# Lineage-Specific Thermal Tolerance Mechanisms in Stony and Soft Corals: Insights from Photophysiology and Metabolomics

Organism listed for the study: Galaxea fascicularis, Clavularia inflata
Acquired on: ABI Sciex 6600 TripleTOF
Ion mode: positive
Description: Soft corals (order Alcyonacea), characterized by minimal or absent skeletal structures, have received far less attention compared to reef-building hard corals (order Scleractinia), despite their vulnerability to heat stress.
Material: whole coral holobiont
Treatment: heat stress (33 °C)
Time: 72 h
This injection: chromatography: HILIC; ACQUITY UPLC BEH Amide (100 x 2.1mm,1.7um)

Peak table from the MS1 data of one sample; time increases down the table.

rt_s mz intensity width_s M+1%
578 126.078 9.1e6 7 -
578 140.002 5.9e6 13 -
584 126.077 9.3e6 6 -
584 100.051 6.7e6 61 -
584 112.062 4.7e6 6 -
584 116.046 1.6e6 135 -
584 132.077 8.2e5 15 -
586 146.118 2.0e6 3 -
586 198.079 1.2e6 3 -
586 132.102 1.2e6 3 -
586 252.144 1.1e6 3 -
586 91.050 2.3e6 214 -
586 297.185 1.8e6 5 25
586 315.195 8.4e5 3 -
590 126.077 9.4e6 4 -
591 663.454 8.3e5 5 48
594 83.061 8.9e6 148 -
596 128.954 1.6e6 15 -
598 126.077 9.7e6 8 -
598 83.060 9.1e6 4 -
604 297.185 2.3e6 5 23
604 299.200 1.4e6 9 -
604 315.195 7.9e5 9 -
606 112.062 5.8e6 21 4
607 126.077 1.2e7 9 -
607 600.365 8.2e5 6 -
608 562.374 3.1e6 9 -
610 800.604 2.0e6 4 48
610 796.621 1.3e6 5 48
610 296.258 8.1e5 7 -
612 298.274 2.2e6 8 19
612 320.256 1.3e6 8 20
612 280.263 1.3e6 7 20
613 112.062 6.7e6 61 -
614 151.035 2.9e6 12 -
616 128.954 1.3e6 13 -
630 165.991 8.9e5 35 -
630 207.017 8.5e5 40 -
638 140.986 1.2e6 39 -
701 112.062 7.1e6 34 -
